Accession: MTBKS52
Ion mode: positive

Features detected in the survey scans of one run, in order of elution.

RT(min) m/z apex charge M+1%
2.44 186.960 2.6e1 - -
2.44 120.073 4.1e0 - -
2.44 242.867 2.0e0 - -
2.44 303.882 6.1e0 - -
2.45 102.093 1.0e1 - -
2.45 275.891 5.1e0 - -
2.45 210.935 4.1e0 - -
2.45 104.103 3.0e0 - -
2.46 111.989 1.1e1 - -
2.46 193.930 7.1e0 - -
2.46 117.933 7.0e0 - -
2.46 139.020 5.1e0 - -
2.46 201.007 4.1e0 - -
2.47 102.016 4.1e0 - -
2.49 156.966 1.1e1 - -
2.50 169.977 1.2e1 - -
2.50 110.021 9.1e0 - -
2.50 114.980 4.1e0 - -
2.51 171.028 1.5e1 - -
2.51 116.068 7.1e0 - -
2.51 394.137 2.0e0 - -
2.52 247.967 2.9e1 - -
2.53 291.961 1.0e1 - -
2.53 100.511 7.1e0 - -
2.53 187.962 5.8e0 - -
2.54 191.973 5.1e0 - -
2.54 199.985 3.0e0 - -
2.55 103.055 3.0e1 - -
2.55 534.221 1.0e1 - -
2.57 188.036 2.1e1 - -
2.57 112.014 8.1e0 - -
2.58 154.999 9.3e0 - -
2.58 102.013 5.1e0 - -
2.58 376.167 3.0e0 - -
2.59 158.007 1.3e1 - -
2.61 102.092 6.1e0 - -
2.62 145.928 1.7e1 - -
2.63 145.933 1.6e1 - -
2.63 202.947 4.1e0 - -
2.63 143.037 4.1e0 - -
2.64 371.000 1.9e1 - -
2.65 169.972 6.1e0 - -
2.65 111.523 5.1e0 - -
2.65 148.060 2.0e0 - -
2.66 203.142 3.4e1 - -
2.66 217.103 1.3e1 - -
2.66 132.102 6.8e0 - -
2.66 131.974 6.1e0 - -
2.66 124.954 2.0e0 - -
2.66 111.980 1.2e1 - -
2.66 110.020 8.1e0 - -
2.70 449.229 6.1e0 - -
2.71 112.014 1.0e1 - -
2.71 156.974 7.1e0 - -
2.71 117.937 8.1e0 - -
2.73 112.076 3.0e0 - -
2.74 186.959 3.4e1 - -
2.75 279.133 2.8e1 - -
2.75 140.995 5.1e0 - -
2.76 100.515 5.3e0 - -
2.77 155.003 1.1e1 - -
2.77 516.242 8.1e0 - -
2.77 137.994 3.0e0 - -
2.77 286.159 3.0e0 - -
2.77 247.122 1.2e1 - -
2.77 139.017 3.0e0 - -
2.78 159.032 2.2e1 - -
2.78 231.970 1.6e1 - -
2.78 274.183 1.1e1 - -
2.79 331.002 3.4e1 - -
2.79 422.156 9.1e0 - -
2.79 117.932 7.1e0 - -
2.80 111.019 2.4e1 - -
2.80 102.017 5.1e0 - -
2.82 460.243 3.0e0 - -
2.82 158.001 1.2e1 - -
2.82 100.509 1.0e1 - -
2.83 110.018 1.0e1 - -
2.84 202.002 2.0e0 - -
2.85 166.086 4.1e0 - -
2.86 115.969 1.5e1 - -
2.86 132.104 8.1e0 - -
2.86 130.007 6.1e0 - -
2.86 187.970 6.1e0 - -
2.88 102.010 5.1e0 - -
2.88 182.992 7.1e0 - -
2.88 140.998 6.8e0 - -
2.89 169.980 1.2e1 - -
2.90 117.936 7.4e0 - -
2.91 102.032 3.2e0 - -
2.93 243.133 2.3e1 - -
2.93 186.960 2.9e1 - -
2.93 135.103 2.6e1 - -
2.93 258.887 6.1e0 - -
2.95 145.929 1.2e1 - -
2.95 142.963 5.1e0 - -
2.97 143.039 4.1e0 - -
2.98 139.992 6.5e0 - -
2.98 182.979 1.2e1 - -
2.99 599.182 3.0e0 - -
3.00 112.017 1.0e1 - -
3.00 171.999 7.1e0 - -
3.00 132.101 4.1e0 - -
3.00 187.944 3.0e0 - -
3.01 158.005 1.6e1 - -
3.01 129.951 3.0e0 - -
3.02 111.974 1.1e1 - -
3.03 114.970 1.4e1 - -
3.03 102.087 5.5e0 - -
3.03 163.941 4.1e0 - -
3.04 241.890 4.1e0 - -
3.05 193.927 2.0e0 - -
3.08 100.508 1.0e1 - -
3.09 231.167 3.1e1 - -
3.09 130.007 6.1e0 - -
3.09 435.206 2.0e0 - -
3.10 235.144 3.2e1 - -
3.10 241.877 6.1e0 - -
3.11 229.160 2.9e1 - -
3.11 185.985 7.5e0 - -
3.11 116.076 5.1e0 - -
3.13 145.927 9.4e0 - -
3.15 320.166 6.1e0 - -
3.15 137.061 2.0e0 - -
3.16 154.998 9.1e0 - -
3.16 171.996 8.1e0 - -
3.16 102.089 7.1e0 - -
3.16 201.004 4.1e0 - -
3.17 100.511 9.1e0 - -
3.17 143.954 8.7e0 - -
3.17 474.252 3.0e0 - -
3.18 112.964 7.0e0 - -
3.19 171.152 3.0e0 - -
3.20 130.065 1.3e1 - -
3.20 145.930 1.1e1 - -
3.20 140.997 5.1e0 - -
3.20 557.243 2.0e0 - -
3.20 111.981 1.1e1 - -
3.22 308.172 1.1e1 - -
3.22 126.960 3.0e0 - -
3.24 129.959 6.1e0 - -
3.25 599.176 1.6e1 - -
3.25 417.254 5.1e0 - -
3.26 186.958 3.2e1 - -
3.26 169.982 6.1e0 - -
3.26 149.027 4.1e0 - -
3.26 166.090 6.1e0 - -
3.27 210.937 4.1e0 - -
3.28 102.015 8.0e0 - -
3.29 420.146 1.2e1 - -
3.29 111.972 4.8e0 - -
3.29 152.973 2.0e0 - -
3.30 112.020 1.3e1 - -
3.30 453.762 4.1e0 - -
3.31 100.506 9.1e0 - -
3.32 155.000 1.2e1 - -
3.32 348.084 3.1e0 - -
3.33 102.092 9.1e0 - -
3.33 305.160 7.1e0 - -
3.33 743.238 6.1e0 - -
3.34 184.986 5.3e0 - -
3.35 111.516 5.1e0 - -
3.36 732.188 5.1e0 - -
3.36 139.031 5.1e0 - -
3.38 208.940 5.5e0 - -
3.39 112.955 9.1e0 - -
3.40 158.003 2.0e1 - -
3.40 114.970 1.7e1 - -
3.40 115.964 1.5e1 - -
3.40 581.144 9.1e0 - -
3.40 194.107 3.0e0 - -
3.41 569.128 4.1e0 - -
3.42 171.992 1.1e1 - -
3.42 142.970 7.1e0 - -
3.46 787.229 2.9e1 - -
3.46 156.972 1.5e1 - -
3.47 112.017 1.2e1 - -
3.47 159.967 1.0e1 - -
3.48 182.979 1.3e1 - -
3.48 159.960 8.6e0 - -
3.48 316.232 8.1e0 - -
3.48 584.146 2.0e0 - -
3.50 374.220 1.2e1 - -
3.51 612.163 2.1e1 - -
3.51 182.967 9.1e0 - -
3.52 259.116 1.1e1 - -
3.53 115.967 1.3e1 - -
3.53 129.952 5.1e0 - -
3.53 112.957 1.3e1 - -
3.53 171.147 3.0e0 - -
3.54 702.209 2.4e1 - -
3.55 457.115 2.1e1 - -
3.55 417.252 9.1e0 - -
3.56 727.191 4.1e0 - -
3.59 111.020 3.2e1 - -
3.59 295.136 2.9e1 - -
3.59 184.996 8.1e0 - -
3.59 241.904 5.1e0 - -
3.59 186.964 2.7e1 - -
3.59 586.981 4.1e0 - -
3.60 1215.231 3.2e1 - -
3.60 924.109 8.1e0 - -
3.63 155.001 1.0e1 - -
3.64 112.956 7.1e0 - -
3.64 184.983 6.1e0 - -
3.65 727.206 1.9e1 - -
3.65 102.092 8.1e0 - -
3.66 110.020 1.2e1 - -
3.66 139.032 5.1e0 - -
3.66 499.097 3.0e0 - -
3.69 293.139 4.1e0 - -
3.70 100.509 1.0e1 - -
3.70 169.980 5.1e0 - -
3.70 115.965 9.7e0 - -
3.70 159.972 8.1e0 - -
3.70 117.938 7.1e0 - -
3.70 291.987 3.0e0 - -
3.71 143.959 9.1e0 - -
3.71 197.912 2.0e0 - -
3.72 437.188 1.8e1 - -
3.74 111.021 3.5e1 - -
3.75 186.958 3.7e1 - -
3.75 149.025 4.1e0 - -
3.76 115.969 1.2e1 - -
3.76 111.520 6.4e0 - -
3.77 112.016 1.3e1 - -
3.77 117.962 5.1e0 - -
3.78 743.210 2.5e1 - -
3.78 158.004 1.9e1 - -
3.78 159.964 1.2e1 - -
3.79 112.959 9.0e0 - -
3.79 126.954 4.1e0 - -
3.79 143.061 3.0e0 - -
3.80 565.145 1.0e1 - -
3.80 679.055 8.1e0 - -
3.80 184.966 3.0e0 - -
3.81 607.600 3.1e1 - -
3.81 614.144 1.6e1 - -
3.81 636.063 1.5e1 - -
3.81 682.065 1.0e1 - -
3.81 585.408 9.2e0 - -
3.81 603.148 2.8e1 - -
3.81 112.019 1.4e1 - -
3.82 177.058 7.1e0 - -
3.83 110.022 1.0e1 - -
3.84 155.004 9.1e0 - -
3.85 128.951 3.2e1 - -
3.86 608.600 3.0e1 - -
3.86 339.553 1.5e1 - -
3.86 110.018 1.1e1 - -
3.88 1182.246 2.0e1 - -
3.88 422.156 1.3e1 - -
3.88 629.143 4.1e0 - -
3.89 115.966 9.1e0 - -
3.89 569.413 8.1e0 - -
3.90 186.962 2.5e1 - -
3.92 651.097 4.1e0 - -
3.92 1277.226 3.0e1 - -
3.92 663.097 2.5e1 - -
3.92 662.077 1.7e1 - -
3.92 649.121 1.6e1 - -
3.92 706.093 1.3e1 - -
3.92 1273.205 7.1e0 - -
3.93 1223.324 3.3e1 - -
3.93 638.123 7.1e0 - -
3.97 186.954 2.7e1 - -
3.97 182.981 9.1e0 - -
3.98 115.967 1.0e1 - -
3.98 100.510 7.1e0 - -
4.00 129.956 3.0e0 - -
4.01 158.005 1.6e1 - -
4.01 145.931 1.1e1 - -
4.01 130.012 9.1e0 - -
4.02 378.169 5.1e0 - -
4.03 100.012 3.0e0 - -
4.03 154.996 1.5e1 - -
4.04 561.030 1.2e1 - -
4.05 169.981 1.3e1 - -
4.06 330.551 1.6e1 - -
4.06 246.194 1.6e1 - -
4.07 439.006 2.3e1 - -
4.08 728.205 3.0e1 - -
4.08 612.155 2.9e1 - -
4.11 757.211 6.1e0 - -
4.12 110.019 1.1e1 - -
4.14 117.962 4.3e0 - -
4.14 143.962 1.0e1 - -
4.15 592.605 2.1e1 - -
4.15 956.139 1.9e1 - -
4.15 529.123 1.4e1 - -
4.15 114.974 9.1e0 - -
4.16 691.318 8.1e0 - -
4.17 111.522 4.1e0 - -
4.19 181.052 3.4e1 - -
4.19 112.964 1.2e1 - -
4.19 115.964 1.0e1 - -
4.20 186.960 2.7e1 - -
4.20 142.967 8.1e0 - -
4.22 757.219 2.3e1 - -
4.22 114.964 1.0e1 - -
4.23 463.117 1.3e1 - -
4.23 158.001 1.1e1 - -
4.26 237.194 3.6e1 - -
4.27 946.183 1.4e1 - -
4.27 602.882 2.0e0 - -
4.28 945.670 2.3e1 - -
4.28 102.094 8.1e0 - -
4.29 648.579 2.5e1 - -
4.30 1247.241 1.3e1 - -
4.30 738.074 1.1e1 - -
4.30 1246.298 1.0e1 - -
4.31 112.015 1.6e1 - -
4.31 145.936 1.3e1 - -
4.33 159.975 8.5e0 - -
4.34 117.935 6.1e0 - -
4.35 115.965 1.5e1 - -
4.35 110.022 1.1e1 - -
4.35 114.970 1.0e1 - -
4.36 741.218 2.1e1 - -
4.37 112.020 1.3e1 - -
4.38 566.169 3.4e1 - -
4.38 105.034 3.0e1 - -
4.38 406.060 2.9e1 - -
4.38 779.195 2.8e1 - -
4.38 472.037 2.5e1 - -
4.38 611.163 2.4e1 1 42
4.38 111.986 1.6e1 - -
4.39 664.078 3.4e1 - -
4.39 567.162 1.3e1 - -
4.39 518.219 1.2e1 - -
4.39 116.971 3.0e0 - -
4.40 1434.297 2.2e1 - -
4.41 626.716 3.6e1 - -
4.41 520.332 1.6e1 - -
4.41 1305.262 2.7e1 - -
4.41 801.192 2.1e1 - -
4.42 680.105 3.3e1 - -
4.42 373.248 1.6e1 - -
4.42 676.076 8.1e0 - -
4.44 579.162 2.4e1 - -
4.45 149.949 3.0e0 - -
4.48 154.999 1.6e1 - -
4.48 110.017 1.4e1 - -
4.49 496.210 8.1e0 - -
4.49 130.009 6.1e0 - -
4.52 112.016 2.1e1 - -
4.54 565.143 8.7e0 - -
4.54 241.889 5.1e0 - -
4.56 114.969 9.1e0 - -
4.57 159.967 1.3e1 - -
4.57 102.018 7.1e0 - -
4.57 609.182 2.8e1 - -
4.57 171.991 1.6e1 - -
4.57 100.012 4.1e0 - -
4.59 102.093 1.2e1 - -
4.59 100.509 1.0e1 - -
4.61 581.146 3.0e1 - -
4.62 102.029 4.1e0 - -
4.63 186.958 3.5e1 - -
4.63 193.088 3.2e1 - -
4.64 112.519 4.1e0 - -
4.65 369.120 2.0e1 - -
4.65 145.932 1.1e1 - -
4.66 538.223 2.9e1 - -
4.66 324.138 1.3e1 - -
4.66 756.215 4.3e0 - -
4.67 595.153 3.7e1 - -
4.68 577.160 1.5e1 - -
4.68 110.022 1.4e1 - -
4.68 540.240 1.7e1 - -
4.68 112.019 1.5e1 - -
4.73 169.981 1.6e1 - -
4.75 142.970 8.1e0 - -
4.75 111.516 5.1e0 - -
4.77 802.250 1.3e1 - -
4.78 112.961 1.3e1 - -
4.78 182.971 1.2e1 - -
4.79 145.932 9.1e0 - -
4.79 102.013 8.7e0 - -
4.79 102.033 5.1e0 - -
4.79 129.955 4.1e0 - -
4.79 111.524 8.1e0 - -
4.80 110.020 1.5e1 - -
4.80 143.960 1.0e1 - -
4.82 100.510 1.2e1 - -
4.82 139.987 8.1e0 - -
4.83 159.965 1.4e1 - -
4.84 823.200 3.1e1 - -
4.84 933.265 3.0e0 - -
4.85 147.046 3.0e1 - -
4.85 812.691 2.5e1 - -
4.85 1595.346 3.5e1 1 49
4.85 763.193 2.1e1 - -
4.86 1594.315 3.6e1 - -
4.86 1571.451 2.3e1 - -
4.86 158.002 2.1e1 - -
4.86 1541.413 1.9e1 1 121
4.86 798.677 1.5e1 - -
4.86 813.667 1.2e1 - -
4.86 1566.312 1.2e1 - -
